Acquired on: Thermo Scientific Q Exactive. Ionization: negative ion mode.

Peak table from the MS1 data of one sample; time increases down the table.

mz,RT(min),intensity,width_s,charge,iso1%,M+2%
119.077,1.77,1.1e5,5,-,-,-
186.958,1.77,9.4e4,15,-,-,-
271.936,1.77,6.3e4,12,-,-,-
216.880,1.78,2.2e5,11,-,-,-
240.925,1.78,9.2e4,11,-,-,-
218.875,1.78,6.1e4,10,-,-,-
222.952,1.78,4.5e4,29,-,-,-
90.010,1.78,4.5e4,29,-,-,-
135.045,1.79,2.7e5,64,1,10,-
70.004,1.79,1.1e5,28,-,-,-
260.830,1.79,4.7e4,11,-,-,-
165.020,1.80,1.5e5,25,-,-,-
182.989,1.80,9.1e4,51,-,-,-
257.239,1.80,8.7e4,4,-,-,-
93.021,1.80,7.5e4,30,-,-,-
254.176,1.80,6.5e4,11,-,-,-
389.291,1.82,4.4e5,10,-,-,-
346.260,1.82,2.1e5,9,1,26,-
215.051,1.82,2.0e5,12,-,-,-
316.921,1.82,1.9e5,9,-,-,-
91.030,1.82,7.8e4,14,-,-,-
145.041,1.82,7.2e4,7,-,-,-
160.935,1.82,7.0e4,18,-,-,-
595.541,1.82,6.7e4,8,-,-,-
132.057,1.82,6.6e4,9,-,-,-
286.202,1.82,5.9e4,7,-,-,-
233.155,1.83,4.4e5,13,1,16,-
311.169,1.83,4.3e5,8,1,17,-
235.181,1.83,4.3e5,8,1,18,-
250.145,1.83,3.1e5,22,1,17,-
245.903,1.83,2.9e5,6,-,-,-
225.927,1.83,2.9e5,8,-,-,-
233.030,1.83,2.0e5,9,-,-,-
417.322,1.83,2.0e5,9,-,-,-
279.233,1.83,1.7e5,8,-,-,-
396.348,1.83,1.5e5,9,1,27,-
307.077,1.83,1.0e5,9,-,-,-
352.213,1.83,9.4e4,9,-,-,-
339.327,1.83,9.1e4,6,-,-,-
242.159,1.83,9.1e4,12,-,-,-
367.358,1.83,8.9e4,6,-,-,-
623.573,1.83,8.9e4,8,1,33,-
389.063,1.83,8.3e4,7,-,-,-
326.188,1.83,8.0e4,8,-,-,-
289.087,1.83,7.6e4,9,-,-,-
401.899,1.83,7.2e4,8,-,-,-
352.992,1.83,7.1e4,6,-,-,-
246.892,1.83,7.0e4,8,-,-,-
114.926,1.83,7.0e4,16,-,-,-
187.861,1.83,6.2e4,10,-,-,-
133.077,1.83,6.0e4,15,-,-,-
186.104,1.83,6.0e4,13,-,-,-
277.144,1.83,6.0e4,11,-,-,-
262.828,1.83,5.3e4,10,-,-,-
305.160,1.83,5.2e4,9,-,-,-
302.221,1.83,5.1e4,8,-,-,-
106.919,1.83,4.8e4,5,-,-,-
474.041,1.83,4.5e4,7,-,-,-
241.899,1.84,3.1e5,5,-,-,-
183.037,1.84,2.5e5,7,-,-,-
118.918,1.84,1.6e5,8,-,-,-
313.078,1.84,1.1e5,17,-,-,-
339.200,1.84,1.0e5,8,-,-,-
232.171,1.84,6.4e4,11,-,-,-
195.077,1.84,5.0e4,9,-,-,-
103.920,1.84,4.9e4,5,-,-,-
231.943,1.85,4.5e5,8,-,-,-
197.906,1.85,2.5e5,7,-,-,-
82.041,1.85,1.5e5,27,-,-,-
266.187,1.85,1.5e5,11,-,-,-
247.899,1.85,1.2e5,6,-,-,-
162.940,1.85,1.1e5,8,-,-,-
390.294,1.85,1.0e5,8,-,-,-
119.008,1.85,8.8e4,66,-,-,-
117.046,1.85,8.0e4,12,-,-,-
169.021,1.85,7.6e4,5,-,-,-
117.004,1.85,6.9e4,83,-,-,-
106.024,1.85,6.8e4,18,-,-,-
136.017,1.85,5.9e4,11,-,-,-
325.311,1.85,5.7e4,5,-,-,-
235.170,1.85,5.6e4,8,-,-,-
290.070,1.85,5.0e4,3,-,-,-
197.061,1.85,4.6e4,5,-,-,-
147.023,1.85,4.4e4,15,-,-,-
299.201,1.86,4.3e5,5,1,17,-
236.005,1.86,4.1e5,8,-,-,-
150.002,1.86,4.0e5,13,-,-,-
325.184,1.86,3.8e5,8,-,-,-
205.160,1.86,3.6e5,7,1,14,-
343.285,1.86,3.1e5,5,1,20,40
246.895,1.86,3.0e5,6,-,-,-
108.046,1.86,2.5e5,13,-,-,-
239.129,1.86,2.5e5,9,-,-,-
304.086,1.86,2.4e5,6,-,-,-
301.217,1.86,1.9e5,8,-,-,-
311.295,1.86,1.9e5,6,-,-,-
337.236,1.86,1.9e5,4,-,-,-
214.880,1.86,1.9e5,7,-,-,-
253.217,1.86,1.8e5,5,-,-,-
297.153,1.86,1.6e5,9,1,19,-
